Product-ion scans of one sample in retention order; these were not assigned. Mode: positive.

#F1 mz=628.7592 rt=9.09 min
97.0983 | 143; 101.0787 | 121; 107.0913 | 151; 124.9491 | 121; 209.0828 | 130; 213.2327 | 134; 215.1413 | 134; 241.1266 | 117; 305.7661 | 125; 309.2908 | 268; 311.2992 | 117; 317.1712 | 143; 323.2593 | 186; 325.2175 | 151; 339.0861 | 121; 361.9381 | 147; 372.8600 | 130; 480.3099 | 151; 510.0578 | 130; 563.3734 | 130; 564.3674 | 130; 572.3296 | 130; 603.6160 | 117; 621.4464 | 143; 625.3473 | 138; 626.4208 | 459; 626.9251 | 424; 628.7607 | 999

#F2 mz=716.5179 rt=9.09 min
115.1089 | 96; 116.1163 | 52; 181.1159 | 73; 214.1559 | 167; 214.8751 | 50; 226.1691 | 52; 233.1699 | 56; 243.1758 | 82; 261.1449 | 75; 261.2157 | 52; 283.1760 | 61; 284.3106 | 64; 307.2556 | 125; 339.8969 | 57; 429.3286 | 70; 446.2997 | 56; 645.4420 | 56; 663.1017 | 56; 665.3803 | 49; 687.9504 | 54; 713.1657 | 54; 713.4983 | 115; 713.5552 | 150; 714.4700 | 999; 714.6246 | 56; 714.7402 | 71; 714.9734 | 465; 716.5112 | 197

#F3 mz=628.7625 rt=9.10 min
117.0868 | 59; 141.1245 | 73; 144.0762 | 59; 147.1338 | 70; 186.1254 | 73; 193.1617 | 61; 196.1336 | 61; 208.9074 | 61; 215.1393 | 59; 219.1256 | 77; 229.0632 | 61; 266.2469 | 70; 311.3031 | 59; 319.2219 | 68; 322.2720 | 61; 373.2458 | 64; 400.7785 | 61; 401.2206 | 64; 409.2676 | 73; 445.2743 | 98; 569.4015 | 66; 625.0344 | 123; 625.3135 | 68; 625.3444 | 152; 625.4765 | 198; 626.4427 | 252; 626.9042 | 129; 628.7546 | 999

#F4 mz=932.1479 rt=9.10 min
276.1760 | 82; 309.2807 | 203; 325.2802 | 69; 336.2117 | 75; 418.9499 | 94; 498.0643 | 82; 529.3545 | 73; 729.0222 | 114; 731.4631 | 91; 741.5156 | 110; 745.4789 | 75; 762.5436 | 73; 768.9934 | 75; 780.0199 | 71; 808.9988 | 85; 838.6718 | 71; 846.5454 | 75; 849.5828 | 121; 867.8459 | 80; 870.9794 | 78; 872.2321 | 66; 912.5983 | 80; 928.5706 | 71; 928.6340 | 140; 929.6282 | 176; 930.1484 | 69; 930.6350 | 350; 932.1410 | 999

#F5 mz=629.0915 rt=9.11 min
117.0915 | 135; 137.1049 | 60; 157.1025 | 79; 159.1412 | 55; 169.0536 | 53; 186.1274 | 66; 190.9038 | 107; 215.1371 | 71; 227.1272 | 83; 233.1775 | 58; 237.0136 | 75; 246.2262 | 58; 291.1223 | 73; 309.2800 | 64; 315.1539 | 53; 317.1889 | 62; 319.1780 | 107; 340.3654 | 51; 361.7619 | 60; 592.1282 | 56; 607.6451 | 53; 618.1574 | 87; 626.3597 | 56; 626.4120 | 137; 626.9183 | 120; 627.4346 | 205; 627.5416 | 73; 629.0968 | 999

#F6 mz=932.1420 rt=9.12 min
155.0676 | 74; 186.1273 | 74; 281.8494 | 72; 309.2709 | 72; 506.2328 | 72; 657.4120 | 89; 691.4398 | 69; 755.8441 | 82; 777.5204 | 91; 789.1771 | 74; 844.0529 | 141; 844.5004 | 69; 845.5671 | 78; 846.0471 | 72; 848.0439 | 106; 848.5606 | 82; 856.5474 | 69; 865.5931 | 76; 910.5414 | 74; 928.1482 | 147; 928.6247 | 260; 928.6996 | 134; 929.5291 | 78; 929.6850 | 208; 930.0258 | 78; 930.0880 | 143; 930.1476 | 80; 932.1470 | 999

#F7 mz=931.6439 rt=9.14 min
87.0424 | 59; 211.1260 | 41; 215.0801 | 50; 221.0874 | 49; 305.1525 | 69; 463.3797 | 41; 465.8305 | 45; 525.8445 | 42; 530.2314 | 43; 560.3894 | 52; 639.3549 | 45; 717.2960 | 46; 834.5507 | 48; 847.5427 | 45; 848.5605 | 52; 877.1887 | 43; 894.5320 | 55; 895.3300 | 42; 899.0718 | 49; 927.0583 | 56; 927.5887 | 78; 927.6683 | 50; 928.1066 | 67; 928.6696 | 81; 929.0652 | 41; 929.5586 | 50; 929.6701 | 49; 931.6423 | 999

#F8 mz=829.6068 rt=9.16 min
99.0808 | 126; 101.0951 | 83; 106.0598 | 109; 199.1381 | 112; 247.0895 | 86; 283.2636 | 146; 310.2899 | 112; 365.1894 | 83; 373.2146 | 94; 447.2326 | 92; 458.8044 | 109; 467.1146 | 83; 547.3710 | 92; 548.7721 | 100; 556.3914 | 97; 630.4230 | 109; 651.6063 | 97; 660.5093 | 89; 736.4907 | 83; 825.5453 | 427; 825.6362 | 157; 826.0446 | 352; 826.5474 | 346; 827.0483 | 389; 827.5107 | 92; 827.5656 | 249; 827.6229 | 306; 829.6052 | 999

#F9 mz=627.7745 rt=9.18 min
83.0880 | 158; 101.0775 | 171; 191.9598 | 158; 193.0817 | 177; 227.8074 | 183; 247.8248 | 266; 296.3367 | 196; 309.2397 | 183; 329.3105 | 164; 340.9807 | 152; 421.2460 | 164; 477.9972 | 202; 505.3250 | 164; 542.0122 | 360; 553.8581 | 171; 554.3975 | 164; 559.0139 | 215; 566.3015 | 569; 571.4277 | 171; 600.1016 | 171; 614.4248 | 158; 624.0399 | 999; 624.4770 | 386; 625.0164 | 512; 625.0526 | 360; 625.3720 | 285

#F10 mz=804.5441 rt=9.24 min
87.0446 | 131; 117.0902 | 124; 137.1108 | 245; 233.1723 | 214; 247.8279 | 114; 253.1794 | 121; 264.2462 | 135; 307.2655 | 207; 307.2904 | 149; 309.2825 | 218; 311.2918 | 190; 320.9719 | 114; 505.3280 | 218; 525.3217 | 107; 590.4075 | 111; 722.4974 | 159; 723.4601 | 121; 762.5223 | 118; 766.5739 | 111; 800.5252 | 270; 801.0398 | 131; 801.5577 | 646; 802.0427 | 145; 802.5450 | 235; 802.6035 | 121; 802.8828 | 947; 803.0270 | 200; 804.5391 | 999

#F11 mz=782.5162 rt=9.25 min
117.0879 | 270; 121.1010 | 260; 133.0785 | 260; 175.1351 | 550; 177.1276 | 310; 186.1221 | 520; 189.0937 | 270; 195.0975 | 430; 288.0204 | 300; 308.2785 | 300; 309.2087 | 300; 311.2948 | 280; 471.2687 | 300; 532.1039 | 320; 571.8740 | 340; 582.4192 | 350; 671.9303 | 270; 698.3758 | 290; 699.5240 | 360; 719.4697 | 280; 726.1049 | 330; 778.5963 | 500; 779.0172 | 480; 779.5238 | 879; 779.5725 | 999; 780.0237 | 350; 780.5043 | 789; 780.6250 | 440

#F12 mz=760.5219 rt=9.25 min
125.1281 | 119; 133.1001 | 139; 177.1078 | 139; 189.1698 | 159; 213.1629 | 124; 231.1790 | 129; 271.2419 | 129; 309.2747 | 124; 311.2920 | 159; 337.2323 | 174; 346.1959 | 139; 390.2562 | 149; 460.1080 | 209; 621.4542 | 164; 656.9144 | 134; 663.3921 | 144; 700.4182 | 144; 727.4952 | 139; 737.4965 | 129; 756.5274 | 676; 756.7635 | 159; 757.0250 | 805; 757.5302 | 855; 757.8651 | 154; 758.0144 | 268; 758.4869 | 338; 759.0041 | 378; 760.5135 | 999

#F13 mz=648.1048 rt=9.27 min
93.0720 | 80; 137.1063 | 101; 157.1022 | 72; 208.1358 | 72; 233.0245 | 72; 247.8155 | 128; 266.2355 | 72; 327.2261 | 88; 358.9837 | 85; 373.2604 | 69; 387.2402 | 88; 392.2843 | 74; 425.3269 | 72; 483.2036 | 74; 583.4628 | 82; 590.6732 | 104; 604.3513 | 69; 609.2123 | 80; 635.9295 | 69; 643.3978 | 82; 644.4474 | 77; 645.0224 | 120; 645.4688 | 229; 645.5758 | 80; 645.9572 | 88; 646.4148 | 144; 646.5472 | 74; 648.1054 | 999

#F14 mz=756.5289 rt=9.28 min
117.0796 | 123; 204.0257 | 127; 243.1712 | 123; 248.0960 | 115; 309.2829 | 127; 311.3065 | 161; 362.9478 | 127; 377.2265 | 188; 447.9792 | 127; 476.3087 | 108; 544.0011 | 131; 547.3720 | 154; 589.4500 | 108; 737.9634 | 127; 750.5143 | 127; 752.5120 | 108; 753.0110 | 111; 753.4960 | 154; 753.5486 | 265; 753.5940 | 357; 753.9976 | 188; 754.0654 | 280; 754.2287 | 123; 754.4828 | 215; 754.5491 | 200; 754.5936 | 219; 754.9669 | 135; 756.5259 | 999

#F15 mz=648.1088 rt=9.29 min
107.0673 | 59; 117.0919 | 59; 146.1147 | 51; 160.9865 | 61; 166.1214 | 65; 175.1335 | 116; 247.8305 | 78; 297.1727 | 65; 318.1773 | 57; 343.8927 | 57; 355.2670 | 74; 363.9060 | 53; 367.2259 | 80; 371.2455 | 53; 433.2924 | 59; 438.3173 | 70; 443.3091 | 63; 503.3236 | 65; 545.3861 | 91; 579.4189 | 53; 588.4780 | 49; 619.8327 | 49; 642.5474 | 55; 645.0784 | 74; 645.3792 | 101; 645.4714 | 177; 645.9517 | 84; 648.1069 | 999

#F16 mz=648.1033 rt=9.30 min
108.0885 | 51; 157.1162 | 38; 174.1390 | 40; 186.1205 | 63; 243.1551 | 37; 244.1625 | 38; 286.8657 | 37; 297.1898 | 43; 344.9119 | 47; 365.1590 | 38; 385.2452 | 35; 431.9643 | 53; 479.2481 | 41; 505.3382 | 34; 571.3889 | 39; 581.5588 | 45; 586.5261 | 53; 612.5012 | 51; 644.1127 | 44; 644.6970 | 67; 644.9405 | 45; 645.4436 | 93; 645.4737 | 129; 645.9863 | 40; 646.1095 | 37; 646.4814 | 76; 646.5876 | 47; 648.1059 | 999

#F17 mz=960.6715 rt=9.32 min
100.0846 | 50; 147.1137 | 54; 250.9905 | 57; 309.2709 | 56; 346.2174 | 57; 429.0727 | 70; 440.1031 | 52; 441.3415 | 59; 545.3092 | 59; 555.3897 | 56; 607.0514 | 52; 814.5354 | 56; 863.7353 | 52; 876.9836 | 59; 896.2440 | 61; 912.8521 | 102; 928.1169 | 54; 939.6442 | 57; 945.1133 | 52; 957.6500 | 83; 957.7724 | 59; 958.1862 | 54; 958.2765 | 54; 958.5789 | 65; 958.6346 | 144; 958.6859 | 95; 959.0085 | 74; 960.6669 | 999

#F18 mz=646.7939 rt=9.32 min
81.0708 | 340; 97.1043 | 250; 103.0493 | 280; 113.0634 | 310; 117.0880 | 450; 124.0455 | 280; 142.9532 | 290; 215.1406 | 260; 216.0548 | 280; 246.1432 | 280; 267.1675 | 340; 272.8889 | 260; 289.1596 | 240; 302.2136 | 370; 305.8761 | 300; 361.2846 | 310; 363.1666 | 240; 379.2414 | 270; 493.2313 | 270; 505.3814 | 340; 554.8693 | 240; 577.5562 | 280; 600.0965 | 490; 629.4335 | 330; 637.3788 | 410; 643.4335 | 380; 644.4436 | 509; 644.9540 | 999

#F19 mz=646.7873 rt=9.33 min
117.0922 | 700; 163.1536 | 519; 197.0782 | 337; 209.0872 | 493; 213.1172 | 363; 220.0381 | 389; 225.0683 | 441; 248.1649 | 467; 255.1708 | 337; 273.1902 | 415; 353.1562 | 350; 361.2317 | 649; 371.2426 | 337; 383.7250 | 402; 389.2497 | 584; 411.4089 | 350; 419.2798 | 428; 431.2962 | 480; 571.3303 | 363; 574.8833 | 428; 604.1863 | 363; 614.3282 | 376; 641.4573 | 454; 643.4551 | 415; 644.4662 | 376; 644.5187 | 480; 644.9218 | 999; 645.0008 | 532

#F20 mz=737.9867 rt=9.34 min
189.9247 | 126; 241.1187 | 135; 266.1771 | 126; 293.2202 | 135; 301.0404 | 149; 309.2051 | 154; 309.2539 | 191; 311.2896 | 182; 323.2563 | 135; 325.2589 | 131; 485.2947 | 271; 549.5123 | 145; 571.4313 | 145; 680.4418 | 163; 700.9385 | 149; 703.7194 | 191; 734.5427 | 131; 734.9825 | 234; 735.0801 | 145; 735.4096 | 182; 735.4562 | 271; 735.5161 | 290; 735.5907 | 173; 735.7158 | 187; 735.9846 | 261; 736.4565 | 168; 736.4863 | 159; 737.9946 | 999

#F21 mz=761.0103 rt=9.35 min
83.0861 | 68; 101.0613 | 106; 123.1156 | 65; 173.1544 | 92; 191.1801 | 68; 260.1176 | 90; 267.1690 | 98; 310.2841 | 81; 320.2591 | 76; 323.2582 | 87; 326.2697 | 73; 417.1607 | 73; 446.0536 | 92; 453.2787 | 68; 571.3261 | 71; 620.4018 | 68; 653.4002 | 111; 705.1698 | 84; 715.9589 | 87; 756.5284 | 166; 757.0192 | 277; 757.4781 | 95; 757.5322 | 339; 758.0217 | 182; 758.5278 | 255; 758.9940 | 76; 759.5052 | 999; 761.0202 | 296

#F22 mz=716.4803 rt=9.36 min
131.0707 | 81; 239.0782 | 69; 240.9190 | 98; 266.1764 | 65; 307.2636 | 117; 309.2572 | 67; 309.2856 | 115; 311.2551 | 67; 311.2934 | 136; 359.2709 | 72; 447.3506 | 67; 482.1355 | 76; 503.3234 | 74; 581.0497 | 84; 639.8438 | 84; 658.1826 | 72; 701.4214 | 88; 712.4893 | 74; 713.0050 | 151; 713.5012 | 196; 713.9661 | 134; 714.0132 | 110; 714.2256 | 165; 714.3395 | 67; 714.4799 | 174; 714.5473 | 127; 714.7296 | 74; 716.4779 | 999

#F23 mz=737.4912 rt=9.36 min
152.0596 | 90; 171.0020 | 81; 196.1728 | 75; 273.1909 | 90; 310.2837 | 92; 311.2943 | 162; 375.2238 | 72; 377.1662 | 90; 380.8511 | 81; 395.2915 | 75; 430.2489 | 81; 537.7407 | 92; 569.3135 | 75; 660.7124 | 87; 722.4474 | 92; 730.1561 | 92; 732.0231 | 104; 734.0004 | 133; 734.5035 | 87; 734.9513 | 78; 735.1267 | 124; 735.2331 | 104; 735.3542 | 75; 735.5157 | 144; 735.5900 | 245; 735.9856 | 228; 737.4988 | 999

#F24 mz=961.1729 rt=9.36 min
177.0985 | 65; 199.0985 | 65; 249.0519 | 50; 257.1115 | 71; 309.2867 | 52; 366.2542 | 50; 453.1977 | 54; 820.5380 | 62; 836.0897 | 83; 849.0731 | 52; 862.6113 | 77; 878.1054 | 52; 907.9595 | 50; 920.0796 | 54; 941.1191 | 56; 950.3271 | 52; 957.1016 | 123; 957.6461 | 65; 957.6952 | 102; 958.1756 | 73; 958.6639 | 96; 958.7092 | 54; 959.0966 | 112; 959.1498 | 79; 959.2791 | 52; 959.4857 | 52; 959.5887 | 65; 961.1706 | 999

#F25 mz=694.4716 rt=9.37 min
95.0911 | 153; 173.0766 | 157; 190.9006 | 194; 206.1397 | 153; 217.1041 | 176; 233.1715 | 227; 263.2144 | 139; 264.2666 | 185; 303.2526 | 148; 305.1702 | 139; 307.2664 | 328; 351.2291 | 162; 510.9022 | 157; 559.3535 | 162; 596.5452 | 180; 609.5203 | 180; 678.6403 | 171; 690.9989 | 259; 691.1314 | 167; 691.4921 | 412; 691.9657 | 245; 692.0826 | 171; 692.1302 | 402; 692.3638 | 153; 692.4523 | 597; 692.7382 | 167; 692.9366 | 167; 694.4809 | 999

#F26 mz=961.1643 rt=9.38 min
175.1304 | 57; 203.0532 | 68; 281.1936 | 66; 299.2207 | 75; 384.2078 | 57; 493.3351 | 66; 553.8259 | 66; 628.2596 | 62; 641.4332 | 66; 649.9384 | 60; 795.5349 | 73; 796.5326 | 73; 878.5937 | 66; 879.5056 | 64; 882.5890 | 84; 893.6118 | 57; 944.6434 | 75; 950.1798 | 62; 956.6732 | 86; 956.8774 | 57; 957.6365 | 139; 958.2857 | 60; 958.6608 | 168; 959.1129 | 77; 959.1523 | 130; 959.5776 | 75; 959.6567 | 254; 961.1599 | 999

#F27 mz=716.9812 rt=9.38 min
89.0625 | 61; 99.0816 | 71; 133.0864 | 74; 154.0290 | 66; 175.1267 | 89; 200.8819 | 58; 255.2071 | 61; 261.1711 | 84; 283.1776 | 68; 297.1382 | 63; 309.2802 | 86; 309.3095 | 86; 311.2892 | 129; 329.3096 | 71; 349.2528 | 63; 362.9901 | 58; 409.2572 | 63; 467.2166 | 61; 525.3366 | 58; 528.4414 | 68; 591.4570 | 61; 713.5170 | 157; 713.7996 | 61; 713.9933 | 84; 714.2173 | 109; 714.4030 | 71; 715.4720 | 999; 716.9860 | 297

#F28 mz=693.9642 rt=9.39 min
99.0446 | 120; 101.0986 | 138; 108.0899 | 120; 215.1463 | 165; 229.8274 | 127; 265.2529 | 251; 279.1898 | 142; 283.0932 | 124; 307.2631 | 105; 309.2859 | 124; 409.2687 | 124; 434.3842 | 116; 467.8111 | 109; 472.7589 | 116; 512.6689 | 131; 601.3837 | 120; 641.3107 | 116; 673.3858 | 120; 675.9883 | 105; 690.5157 | 138; 690.9822 | 157; 691.4451 | 247; 691.4945 | 307; 691.8071 | 135; 691.9661 | 165; 692.2147 | 247; 692.4446 | 236; 693.9612 | 999

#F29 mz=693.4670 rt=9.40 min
89.0618 | 61; 99.0815 | 57; 113.1345 | 59; 175.1307 | 152; 190.8955 | 94; 228.8126 | 65; 244.1689 | 67; 295.3286 | 109; 297.1691 | 57; 302.2043 | 131; 309.2749 | 102; 395.3182 | 72; 407.2148 | 72; 455.3173 | 65; 493.6672 | 63; 505.2936 | 94; 667.9995 | 74; 673.6219 | 59; 678.6775 | 61; 690.4517 | 98; 690.5323 | 63; 690.8043 | 72; 691.4493 | 133; 691.4848 | 141; 691.5480 | 87; 691.8018 | 209; 691.9605 | 91; 693.4683 | 999

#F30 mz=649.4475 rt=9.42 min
117.0949 | 169; 157.1208 | 291; 185.1185 | 180; 214.1367 | 254; 215.1461 | 396; 218.1709 | 180; 262.1400 | 174; 273.1785 | 180; 281.1877 | 174; 323.2415 | 185; 330.2246 | 180; 364.2474 | 180; 373.2544 | 264; 374.2686 | 169; 525.5903 | 180; 534.8791 | 174; 569.1069 | 196; 583.3735 | 180; 612.9044 | 217; 620.2695 | 174; 646.4642 | 280; 646.4894 | 259; 646.9417 | 238; 647.3602 | 851; 647.4465 | 491; 647.4827 | 999; 647.7680 | 592; 647.8210 | 169
